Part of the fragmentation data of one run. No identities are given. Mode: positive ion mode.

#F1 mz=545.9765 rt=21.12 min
strong (>30%): 59.0598 326.3776
medium (5-30%): 57.0691 76.9969 94.0647 119.0597 121.0503 212.1173 214.2522 327.3808

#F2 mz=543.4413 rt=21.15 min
strong (>30%): 59.0599 326.3776
medium (5-30%): 57.0690 76.9970 94.0648 119.0597 121.0504 212.1177 214.2520 327.3807

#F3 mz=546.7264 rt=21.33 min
strong (>30%): 59.0598 62.9811 76.9970 94.0649 104.9918 119.0598 241.0029 326.3773 332.3305
medium (5-30%): 185.0132

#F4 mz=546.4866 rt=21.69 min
strong (>30%): 104.9920 186.9948 241.0031 268.9980
medium (5-30%): 64.9768 76.9970 136.1116 148.1116 189.1380 284.9924

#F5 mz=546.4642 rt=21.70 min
strong (>30%): 64.9769 76.9971 104.9920 146.0958 186.9948 241.0032 268.9980
medium (5-30%): 77.0381 128.9531 228.9830

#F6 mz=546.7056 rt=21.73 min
strong (>30%): 64.9769 76.9971 104.9920 186.9949 241.0033 268.9982
medium (5-30%): 77.0382 128.9530 146.0960 228.9831

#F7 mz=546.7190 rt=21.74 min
strong (>30%): 64.9769 76.9971 104.9920 146.0958 186.9950 241.0031 268.9980
medium (5-30%): 77.0380 128.9531 228.9831

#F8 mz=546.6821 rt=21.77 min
strong (>30%): 64.9769 76.9971 104.9920 146.0959 186.9949 241.0032 268.9980
medium (5-30%): 128.9531 164.9199 228.9832

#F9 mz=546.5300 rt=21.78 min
strong (>30%): 104.9919 186.9949 241.0031 268.9980
medium (5-30%): 64.9768 76.9970 136.1116 148.1117 189.1379 228.9831

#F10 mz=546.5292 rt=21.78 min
strong (>30%): 64.9769 76.9971 104.9920 186.9950 241.0031 268.9980
medium (5-30%): 128.9531 146.0958 164.9198 228.9829

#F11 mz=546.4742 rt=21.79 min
strong (>30%): 104.9920 186.9949 241.0032 268.9981
medium (5-30%): 64.9769 76.9971 136.1117 148.1117 189.1381 232.1801

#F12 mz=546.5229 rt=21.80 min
strong (>30%): 104.9920 186.9949 241.0032 268.9981
medium (5-30%): 64.9768 76.9971 136.1116 148.1117 189.1380 232.1801

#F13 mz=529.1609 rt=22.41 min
strong (>30%): 57.9340 58.0645 59.9297 63.9277 65.9250 72.9367 98.9747
medium (5-30%): 67.0283 67.9234 77.0380

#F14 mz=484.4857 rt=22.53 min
strong (>30%): 54.9846 57.9339 58.0645 63.9278 65.9250 67.9235 72.9366 98.9748
medium (5-30%): 59.9296 67.0282

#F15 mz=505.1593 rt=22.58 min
strong (>30%): 54.9845 57.9339 58.0646 63.9277 65.9251 67.9235 72.9367 98.9748
medium (5-30%): 56.9638 59.9295

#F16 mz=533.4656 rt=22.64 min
strong (>30%): 98.9749 122.9414
medium (5-30%): 58.0646 63.9277 78.9516 80.9485 98.9609 121.0504 124.9381 126.9367

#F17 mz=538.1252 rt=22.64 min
strong (>30%): 54.9846 57.9338 63.9278 65.9250 98.9748
medium (5-30%): 56.9639 58.0646 59.9297 67.9235 72.9368

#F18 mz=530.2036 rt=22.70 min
strong (>30%): 78.9516 98.9748 122.9414
medium (5-30%): 58.0646 63.9278 80.9488 98.9607 121.0503 121.9574 124.9382

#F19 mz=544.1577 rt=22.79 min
strong (>30%): 78.9517 98.9749 122.9412
medium (5-30%): 58.0647 59.0723 63.9277 80.9487 121.0505 121.9574 124.9381

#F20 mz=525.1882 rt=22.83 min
strong (>30%): 78.9517 98.9749 122.9415
medium (5-30%): 59.0722 63.9278 65.9250 80.9484 121.0504 121.9575 124.9382

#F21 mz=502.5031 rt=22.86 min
strong (>30%): 78.9517 98.9748 121.0504 122.9413
medium (5-30%): 58.0647 63.9277 80.9486 82.9470 121.9572 124.9381

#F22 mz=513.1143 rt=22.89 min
strong (>30%): 54.9846 58.0646 63.9278 65.9250 67.9235 98.9749
medium (5-30%): 57.9337 67.0283 72.9366 78.9516

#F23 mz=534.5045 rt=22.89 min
strong (>30%): 78.9517 94.0395 98.9749 121.0505 122.9414 326.3773
medium (5-30%): 58.0646 63.9277 121.9572 124.9381

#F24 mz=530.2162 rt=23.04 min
strong (>30%): 58.0646 59.0723 78.9517 98.9749 121.0504 122.9414
medium (5-30%): 63.9279 80.9487 94.0393 124.9385

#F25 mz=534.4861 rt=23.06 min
strong (>30%): 58.0645 59.0723 63.9279 78.9517 98.9749 121.0506 122.9415 124.9381
medium (5-30%): 94.0394 121.9576

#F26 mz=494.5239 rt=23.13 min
strong (>30%): 58.0647 63.9279 65.9250 67.9236 98.9749
medium (5-30%): 54.9846 57.9339 67.0283 72.9368 77.0378

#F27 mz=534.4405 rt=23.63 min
strong (>30%): 58.0647 59.0723 72.9367 93.0692 94.0393 98.9747 114.9474 118.0856 121.0504 121.0629

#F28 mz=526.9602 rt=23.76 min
strong (>30%): 58.0646 59.0599 59.0721 93.0692 94.0393 98.9748 114.9474 118.0859 121.0505 121.0631

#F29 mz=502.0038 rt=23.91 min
strong (>30%): 58.0646 59.0598 59.0722 93.0694 94.0394 98.9748 118.0859 121.0504 121.0631 165.0542

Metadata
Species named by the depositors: Water
Run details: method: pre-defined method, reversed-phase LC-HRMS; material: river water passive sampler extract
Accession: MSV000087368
